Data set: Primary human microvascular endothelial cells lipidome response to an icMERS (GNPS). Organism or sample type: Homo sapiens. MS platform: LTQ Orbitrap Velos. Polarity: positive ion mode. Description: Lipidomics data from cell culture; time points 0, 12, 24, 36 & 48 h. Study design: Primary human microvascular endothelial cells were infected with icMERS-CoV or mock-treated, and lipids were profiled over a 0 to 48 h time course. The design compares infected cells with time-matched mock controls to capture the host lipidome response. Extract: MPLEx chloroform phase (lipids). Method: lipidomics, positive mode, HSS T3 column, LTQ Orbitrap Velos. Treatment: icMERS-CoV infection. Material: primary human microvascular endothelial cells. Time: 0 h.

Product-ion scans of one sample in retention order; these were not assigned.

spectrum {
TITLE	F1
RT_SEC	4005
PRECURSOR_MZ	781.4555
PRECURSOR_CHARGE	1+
|Peak m/z|intensity [%]|
|---:|---:|
|407.3462|100.0|
|389.3635|42.1|
|764.6039|17.0|
|339.9531|15.8|
|763.9844|14.3|
|762.5081|2.4|
|293.3052|1.6|
}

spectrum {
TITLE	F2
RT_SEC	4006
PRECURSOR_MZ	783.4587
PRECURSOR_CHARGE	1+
|Peak m/z|intensity [%]|
|---:|---:|
|407.4149|100.0|
|409.4152|90.4|
|766.2136|87.9|
|408.3994|69.8|
|389.4225|49.8|
|391.4040|34.9|
|390.4062|27.4|
|341.9889|16.0|
|339.9656|15.8|
|764.8425|14.9|
|340.9551|9.9|
|481.3942|3.2|
|405.9156|2.6|
|184.0419|2.2|
|319.3335|2.1|
|723.5688|2.0|
|608.7963|2.0|
|392.3272|1.9|
|305.3765|1.8|
|642.6350|1.8|
|482.3863|1.7|
|277.3306|1.6|
|724.5496|1.5|
|295.3516|1.3|
|641.7349|1.2|
|739.6658|1.2|
|393.2698|1.2|
|251.2083|1.1|
|727.6979|1.1|
|294.2673|1.1|
|726.7339|1.1|
|746.7784|1.0|
|453.5128|1.0|
|265.2554|1.0|
|167.2186|1.0|
}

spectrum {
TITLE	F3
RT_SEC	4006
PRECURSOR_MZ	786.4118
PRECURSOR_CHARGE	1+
|Peak m/z|intensity [%]|
|---:|---:|
|184.0728|100.0|
|395.3506|12.6|
|313.2728|10.4|
|786.4116|7.7|
|124.9994|3.0|
|474.3696|2.0|
|339.2885|1.8|
|392.2905|1.7|
|423.3822|1.6|
|109.1007|1.4|
|311.2569|1.2|
|95.0850|1.0|
}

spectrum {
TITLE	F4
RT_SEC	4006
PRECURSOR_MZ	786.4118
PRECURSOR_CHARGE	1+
|Peak m/z|intensity [%]|
|---:|---:|
|786.4171|100.0|
|474.3742|19.1|
|392.3192|17.9|
|184.0520|16.3|
|768.6998|12.1|
|767.7641|6.1|
|395.3472|4.7|
|448.3284|4.3|
|476.3952|3.3|
|645.6400|3.2|
|313.3276|2.1|
|364.3298|1.9|
|390.3945|1.8|
|699.6689|1.7|
|769.6674|1.1|
|423.5214|1.1|
|409.4680|1.0|
|726.7593|1.0|
|725.7599|0.9|
|728.7852|0.9|
|601.6419|0.9|
|420.1822|0.8|
|727.7288|0.7|
|393.3495|0.7|
|410.3658|0.7|
|475.4218|0.6|
|644.6909|0.5|
}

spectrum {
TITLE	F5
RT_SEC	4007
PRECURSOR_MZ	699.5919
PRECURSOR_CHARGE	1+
|Peak m/z|intensity [%]|
|---:|---:|
|429.3352|100.0|
|681.6466|55.3|
|357.3065|49.2|
|375.2787|16.0|
|269.3066|5.2|
|447.3611|3.8|
|430.0085|3.0|
|385.3399|2.2|
|411.3347|2.0|
|357.9920|1.4|
|641.7632|1.2|
|253.3113|1.0|
}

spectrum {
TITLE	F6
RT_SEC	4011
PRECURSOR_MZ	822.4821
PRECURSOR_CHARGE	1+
|Peak m/z|intensity [%]|
|---:|---:|
|184.1305|100.0|
|605.6125|90.6|
|549.5099|71.7|
|495.4968|66.1|
|804.9327|42.0|
|577.6002|41.4|
|467.4315|37.5|
|805.8317|34.2|
|521.4870|30.5|
|523.5013|27.0|
|637.7618|19.1|
|633.6525|13.5|
|779.8619|12.7|
|763.8541|10.2|
|724.5822|10.0|
|681.7718|10.0|
|787.6884|9.3|
|762.9739|7.7|
|735.1233|6.3|
|817.0369|6.0|
|537.6320|5.5|
|743.8734|5.3|
|559.6424|5.0|
|736.0416|4.9|
|441.2883|4.7|
|707.1219|4.5|
|701.8836|4.3|
|765.8878|4.3|
|741.7864|4.2|
|431.4329|3.9|
|778.9948|3.8|
|524.3444|3.7|
|692.5607|3.6|
|786.9391|3.6|
|507.6818|3.6|
|460.3283|3.5|
}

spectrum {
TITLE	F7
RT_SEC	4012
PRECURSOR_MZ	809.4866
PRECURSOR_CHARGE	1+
|Peak m/z|intensity [%]|
|---:|---:|
|184.0727|100.0|
|185.0761|16.5|
|363.1701|7.8|
|375.1725|7.5|
|753.5855|6.7|
|186.0766|6.1|
|390.4037|5.3|
|95.0847|4.7|
|775.1865|4.0|
|433.0441|4.0|
|705.4948|3.9|
|124.9999|3.8|
|97.1019|3.8|
|503.8620|3.7|
|532.5368|3.5|
|383.9673|3.4|
|405.4311|3.4|
|111.1162|3.3|
|386.0997|3.3|
|311.8476|3.3|
|136.8403|3.2|
|287.1510|3.1|
|230.8010|2.9|
|571.1638|2.9|
}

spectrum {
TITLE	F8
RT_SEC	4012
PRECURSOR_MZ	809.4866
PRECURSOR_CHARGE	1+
|Peak m/z|intensity [%]|
|---:|---:|
|753.6739|100.0|
|791.8749|99.1|
|668.7103|97.7|
|667.8748|87.4|
|183.9987|63.8|
|790.8663|42.7|
|475.2842|31.5|
|792.7580|30.9|
|752.9413|25.4|
|749.5594|22.2|
|419.3121|20.8|
|363.0920|19.3|
|751.9709|16.2|
|634.6210|15.4|
|633.6134|14.3|
|459.3354|13.6|
|536.5995|13.2|
|453.4053|12.8|
|697.7694|12.1|
|509.4060|11.8|
|571.6168|11.5|
|535.4925|10.4|
|773.8339|9.6|
|750.7631|9.4|
|557.5387|9.0|
|765.1085|8.7|
|448.3347|8.5|
|507.5513|8.1|
|479.3689|7.2|
|655.6772|7.1|
|746.7548|7.1|
|420.3936|6.9|
|711.7133|6.9|
|543.1567|6.4|
|625.4761|6.4|
|669.6689|6.4|
}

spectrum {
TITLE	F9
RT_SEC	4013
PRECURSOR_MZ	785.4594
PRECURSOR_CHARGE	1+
|Peak m/z|intensity [%]|
|---:|---:|
|409.4971|100.0|
|767.6082|77.2|
|768.4818|61.4|
|408.4774|57.6|
|390.4529|29.3|
|410.4638|21.1|
|411.4092|20.1|
|342.0062|19.8|
|392.3735|17.8|
|407.4636|16.3|
|389.3899|13.8|
|725.7654|10.9|
|184.0107|10.4|
|342.9916|9.7|
|393.6541|7.9|
|765.9672|6.1|
|727.9589|5.7|
|344.1323|4.9|
|341.1068|4.6|
|749.8912|4.5|
|631.6189|3.8|
|699.8679|3.8|
|644.6774|3.2|
|729.8507|3.2|
|340.0143|3.2|
|307.3445|3.0|
|741.2487|2.8|
|742.8646|2.8|
|711.6956|2.4|
|583.8997|2.2|
|349.4293|2.2|
|305.3814|2.1|
|283.0162|2.0|
|545.6280|2.0|
|742.0801|1.9|
|546.7281|1.9|
}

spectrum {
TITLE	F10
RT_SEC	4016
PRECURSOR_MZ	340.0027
|Peak m/z|intensity [%]|
|---:|---:|
|130.9909|100.0|
|340.0035|89.4|
|276.0417|79.8|
|196.9825|16.4|
|230.0196|9.0|
|91.0080|8.6|
|218.9846|8.6|
|121.0187|7.9|
|105.0236|7.4|
|104.0158|4.7|
|263.0113|3.9|
|216.9884|3.8|
|248.0100|3.4|
|124.0222|3.3|
|309.9937|2.9|
|107.0534|2.2|
|168.9879|2.2|
|210.0149|1.8|
|118.9907|1.3|
|95.0844|1.0|
}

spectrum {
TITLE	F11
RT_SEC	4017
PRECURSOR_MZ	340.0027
|Peak m/z|intensity [%]|
|---:|---:|
|276.0467|100.0|
|322.3949|28.9|
|218.9740|21.8|
|263.0295|18.8|
|104.0807|12.0|
|304.1866|8.6|
|197.1136|7.8|
|265.2829|4.8|
|131.0132|4.6|
|154.1062|3.5|
|248.2973|3.2|
|280.2047|3.1|
|266.2689|2.9|
|305.3813|2.8|
|124.0549|2.7|
}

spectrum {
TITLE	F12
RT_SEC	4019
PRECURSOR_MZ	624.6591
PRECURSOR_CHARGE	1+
|Peak m/z|intensity [%]|
|---:|---:|
|356.4349|100.0|
|300.3601|52.4|
|606.7014|20.2|
|324.3866|19.5|
|323.3928|17.3|
|268.3073|17.1|
|267.2775|15.6|
|605.7128|9.8|
|357.4197|8.8|
|607.6658|7.8|
|325.3707|3.8|
|589.7090|3.4|
|328.3847|3.2|
}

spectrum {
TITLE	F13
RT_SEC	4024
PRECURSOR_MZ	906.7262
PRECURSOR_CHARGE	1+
|Peak m/z|intensity [%]|
|---:|---:|
|183.9994|100.0|
|765.7416|55.5|
|563.6058|24.4|
|888.8930|10.8|
|871.8766|10.5|
|564.5801|10.5|
|855.8607|9.5|
|620.5735|8.0|
|889.8948|6.2|
|887.9627|6.0|
|615.5186|5.4|
|577.5292|5.0|
|853.9026|4.8|
|723.8163|4.7|
|633.7427|3.4|
|592.6479|3.0|
|524.6954|2.9|
|846.8540|2.9|
|847.7090|2.7|
|605.7701|2.4|
|843.8540|2.3|
|601.6606|2.1|
|870.9437|2.1|
|429.1422|2.1|
|589.5656|1.8|
|845.9778|1.7|
|825.7979|1.5|
|579.6875|1.5|
|650.7350|1.5|
|523.9232|1.5|
|526.2306|1.5|
|848.8068|1.4|
|827.9819|1.3|
|607.6318|1.1|
|503.1981|1.1|
|775.7292|1.1|
}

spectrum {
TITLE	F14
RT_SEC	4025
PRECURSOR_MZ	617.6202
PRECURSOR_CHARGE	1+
|Peak m/z|intensity [%]|
|---:|---:|
|599.6596|100.0|
|365.4005|12.7|
|323.3229|12.5|
|309.3241|12.0|
|351.3799|11.9|
|393.3910|11.1|
|407.4233|10.7|
|477.4902|10.3|
|281.2328|10.3|
|421.4193|10.0|
|561.5791|9.8|
|379.3635|9.8|
|581.6829|9.6|
|435.4450|9.5|
|337.3048|9.4|
|295.2996|9.1|
|491.5226|8.8|
|463.5054|8.8|
|449.5074|8.7|
|267.2717|8.1|
|533.6395|7.7|
|253.1761|7.1|
|225.1850|6.9|
|571.6779|6.7|
|505.5358|6.4|
|547.6153|6.0|
|239.2229|5.9|
|519.5708|5.3|
|211.1681|4.8|
|197.2376|4.8|
|559.6714|4.6|
|179.2259|4.6|
|193.1707|4.6|
|183.1379|4.3|
|305.3096|4.0|
|169.1278|3.9|
}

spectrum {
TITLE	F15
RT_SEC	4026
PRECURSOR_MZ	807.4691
|Peak m/z|intensity [%]|
|---:|---:|
|184.0727|100.0|
|185.0762|25.1|
|340.0037|12.9|
|186.0769|12.5|
|371.0456|6.2|
|372.0486|3.2|
|433.4384|2.6|
|373.0419|2.3|
|124.9992|1.7|
}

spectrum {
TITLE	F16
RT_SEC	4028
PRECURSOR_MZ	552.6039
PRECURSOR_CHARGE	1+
|Peak m/z|intensity [%]|
|---:|---:|
|534.6669|100.0|
|314.3448|92.3|
|535.6520|53.9|
|296.3694|49.0|
|286.3383|17.2|
|533.6690|10.2|
}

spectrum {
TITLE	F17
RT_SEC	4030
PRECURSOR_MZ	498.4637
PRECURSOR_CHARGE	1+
|Peak m/z|intensity [%]|
|---:|---:|
|498.5966|100.0|
|497.9492|12.2|
}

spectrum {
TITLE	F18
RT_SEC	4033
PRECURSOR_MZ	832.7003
|Peak m/z|intensity [%]|
|---:|---:|
|184.0442|100.0|
|185.0604|23.4|
|691.6711|17.9|
|186.0221|7.3|
|814.8365|4.6|
|524.6836|3.6|
|355.0460|3.0|
|690.7167|1.6|
|815.7620|1.4|
|593.5827|1.3|
|813.9074|1.3|
|647.6492|1.1|
|772.8658|1.1|
|594.5269|1.1|
|773.7284|1.0|
}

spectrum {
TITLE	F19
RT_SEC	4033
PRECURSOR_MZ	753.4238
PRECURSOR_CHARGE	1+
|Peak m/z|intensity [%]|
|---:|---:|
|379.3773|100.0|
|361.3814|41.2|
|735.7681|40.5|
|736.5469|38.2|
|340.0044|23.3|
|696.6936|21.7|
|734.8151|16.6|
|697.5703|13.9|
|392.2960|10.3|
|364.2792|8.8|
|393.3409|7.7|
|365.2976|4.6|
|390.3593|4.2|
|717.6752|3.4|
|695.8077|3.1|
|694.5042|2.6|
|524.7404|2.6|
|707.8714|2.1|
|263.2727|1.7|
|599.7083|1.6|
|265.2975|1.5|
|622.9028|1.4|
|640.5026|1.3|
|612.6220|1.3|
|529.5743|1.3|
|631.8775|1.3|
|720.4022|1.2|
|710.7201|1.2|
|279.2097|1.1|
|718.7137|1.0|
|655.8856|1.0|
}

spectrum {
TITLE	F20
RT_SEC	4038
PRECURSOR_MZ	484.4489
|Peak m/z|intensity [%]|
|---:|---:|
|484.4477|100.0|
|483.4376|81.9|
|483.3365|1.5|
|484.3345|1.0|
|483.5449|1.0|
|484.5896|0.7|
|484.5583|0.7|
|484.3048|0.6|
|484.6873|0.6|
|484.6535|0.6|
|484.2676|0.6|
|484.2354|0.5|
}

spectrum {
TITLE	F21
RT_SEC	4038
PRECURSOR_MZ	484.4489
|Peak m/z|intensity [%]|
|---:|---:|
|484.4960|100.0|
|483.5833|99.4|
}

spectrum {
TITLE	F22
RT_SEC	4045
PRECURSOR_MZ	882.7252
|Peak m/z|intensity [%]|
|---:|---:|
|184.0392|100.0|
|741.7536|89.6|
|864.8438|22.0|
|599.5664|15.9|
|600.5513|13.5|
|591.5982|11.2|
|863.9092|10.5|
|551.6185|8.4|
|185.0300|5.0|
|824.9303|4.1|
|575.5262|3.4|
|823.8132|3.3|
|846.9316|3.1|
|699.8121|3.0|
|742.3669|3.0|
|826.7045|2.8|
|865.8489|2.7|
|770.7607|2.6|
|756.6556|2.5|
|847.9929|2.2|
|601.6758|2.1|
|697.6032|1.9|
|186.0402|1.9|
|592.6056|1.8|
|839.6317|1.8|
|793.8068|1.8|
|705.6219|1.7|
|822.4713|1.6|
|626.7055|1.6|
|627.9258|1.6|
|609.6414|1.5|
|577.7416|1.5|
|755.7614|1.4|
|728.8682|1.4|
|794.9688|1.3|
|467.4777|1.3|
}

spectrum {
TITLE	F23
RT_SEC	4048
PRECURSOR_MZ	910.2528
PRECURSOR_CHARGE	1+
|Peak m/z|intensity [%]|
|---:|---:|
|431.1353|100.0|
|357.1562|51.5|
|430.1431|49.0|
|432.1547|48.7|
|433.1686|35.2|
|429.0967|33.4|
|892.9395|24.7|
|356.0899|24.6|
|891.9632|23.4|
|355.0768|23.2|
|359.2064|20.9|
|343.0463|17.3|
|358.1475|14.4|
|893.6667|13.7|
|341.0225|12.9|
|342.0438|10.6|
|768.9188|8.4|
|184.1590|8.4|
|281.0891|8.3|
|344.1559|7.8|
|505.1556|6.5|
|507.2299|6.4|
|268.9788|6.3|
|283.0606|6.0|
|282.1194|5.7|
|266.9894|5.6|
|863.7413|5.4|
|506.2977|5.2|
|284.1178|5.1|
|361.0924|5.1|
|655.3370|4.8|
|327.0693|4.1|
|285.1286|3.7|
|874.9583|3.6|
|345.0447|3.5|
|851.9991|3.3|
}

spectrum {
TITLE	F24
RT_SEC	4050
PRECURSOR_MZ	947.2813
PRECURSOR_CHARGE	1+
|Peak m/z|intensity [%]|
|---:|---:|
|929.8849|100.0|
|928.9111|80.4|
|911.9663|50.9|
|887.9222|33.1|
|887.1694|28.4|
|883.9978|28.1|
|893.8431|25.1|
|599.5675|24.9|
|910.8595|24.7|
|613.5759|23.8|
|894.8329|21.5|
|649.7688|19.4|
|888.8695|19.0|
|902.0177|18.1|
|829.8090|17.5|
|938.8409|17.0|
|830.9540|16.6|
|762.6675|15.5|
|614.6028|14.2|
|900.8444|13.9|
|763.7823|12.9|
|616.5875|12.9|
|889.9465|12.2|
|891.7509|11.2|
|875.7078|11.2|
|673.5818|10.9|
|550.5751|10.8|
|876.8784|10.7|
|771.7587|10.0|
|930.8099|9.7|
|615.6126|9.6|
|454.3183|9.3|
|871.9804|9.0|
|764.7175|8.8|
|647.5456|8.5|
|862.4931|8.3|
}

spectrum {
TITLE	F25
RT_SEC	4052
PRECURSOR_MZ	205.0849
|Peak m/z|intensity [%]|
|---:|---:|
|205.0857|100.0|
|146.1108|68.6|
|137.8667|67.8|
|91.0343|64.9|
}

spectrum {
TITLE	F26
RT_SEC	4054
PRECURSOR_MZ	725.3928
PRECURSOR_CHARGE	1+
|Peak m/z|intensity [%]|
|---:|---:|
|351.3394|100.0|
|707.7742|66.1|
|708.4676|60.1|
|706.8546|27.5|
|333.4150|26.1|
|254.0156|24.3|
|340.0425|21.6|
|669.6066|21.2|
|364.2665|16.3|
|255.1524|13.3|
|365.2925|12.4|
|524.6487|11.0|
|623.6693|9.1|
|608.7843|6.5|
|508.5020|6.3|
|362.2997|5.4|
|667.8343|5.4|
|361.3756|5.3|
|668.6285|4.8|
|507.6061|4.2|
|493.5405|3.9|
|454.5247|3.7|
|717.5081|3.5|
|689.8465|3.5|
|641.7899|3.5|
|481.5135|3.4|
|666.7494|3.3|
|627.7304|3.3|
|466.5131|3.0|
|650.8235|2.9|
|494.5762|2.9|
|505.6721|2.9|
|425.4680|2.7|
|697.9710|2.6|
|664.9183|2.6|
|613.6307|2.5|
}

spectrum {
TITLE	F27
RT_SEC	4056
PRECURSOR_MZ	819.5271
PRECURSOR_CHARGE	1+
|Peak m/z|intensity [%]|
|---:|---:|
|463.4617|100.0|
|445.4694|52.7|
|802.3405|22.5|
|321.9815|16.8|
|634.7191|6.7|
|184.0639|5.4|
|800.9563|4.7|
|464.0983|2.7|
|678.8540|2.5|
|333.3879|2.2|
|347.3923|2.0|
|461.8104|1.6|
|185.2292|1.3|
|480.5398|1.2|
|389.4301|1.1|
|291.3132|1.0|
|375.4045|1.0|
}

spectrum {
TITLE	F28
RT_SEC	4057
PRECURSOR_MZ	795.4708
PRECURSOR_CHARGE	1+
|Peak m/z|intensity [%]|
|---:|---:|
|421.4130|100.0|
|403.4359|40.9|
|778.4813|21.6|
|777.8109|19.2|
|340.0229|15.1|
|777.0374|9.4|
|393.4435|7.5|
|739.6588|7.4|
|654.6422|7.3|
|184.0773|6.4|
|493.4236|2.9|
|422.0471|2.8|
|653.6057|2.7|
|738.7682|2.3|
|759.9130|2.2|
|494.4743|1.9|
|711.6985|1.8|
|438.5155|1.8|
|736.8616|1.8|
|495.4890|1.6|
|521.7100|1.5|
|749.6762|1.5|
|760.7861|1.4|
|759.1022|1.4|
|648.7595|1.3|
|538.6397|1.3|
|496.5633|1.2|
|606.6198|1.2|
|392.4829|1.1|
|277.1716|1.1|
|655.6588|1.1|
|305.2514|1.0|
}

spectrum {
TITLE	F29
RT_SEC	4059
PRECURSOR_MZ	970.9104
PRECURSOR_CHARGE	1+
|Peak m/z|intensity [%]|
|---:|---:|
|953.0226|100.0|
|934.9684|25.2|
|910.8763|15.9|
|924.8985|11.9|
|953.8547|10.3|
|907.6220|9.4|
|579.5958|9.1|
|613.6898|9.0|
|896.9998|8.6|
|883.0927|7.7|
|912.9933|7.4|
|935.9316|7.2|
|928.9730|7.0|
|911.7999|6.9|
|964.9025|6.6|
|897.8750|6.6|
|687.6443|6.4|
|641.2087|5.9|
|669.4118|5.9|
|717.7960|5.7|
|399.2670|5.7|
|927.2581|5.7|
|829.9634|5.6|
|913.9921|5.4|
|732.9610|5.3|
|686.7250|5.3|
|888.9412|5.3|
|914.9117|5.2|
|491.5248|5.1|
|713.6635|5.0|
|631.6308|5.0|
|923.4528|4.9|
|368.3300|4.8|
|956.9024|4.5|
|697.6487|4.4|
|909.3017|4.4|
}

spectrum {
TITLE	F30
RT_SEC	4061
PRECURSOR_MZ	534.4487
|Peak m/z|intensity [%]|
|---:|---:|
|516.6174|100.0|
|517.5762|37.7|
|296.3374|19.0|
|308.3258|13.7|
|498.7003|13.0|
|476.4563|10.5|
|515.6501|9.9|
|266.3031|8.8|
|488.6720|7.8|
}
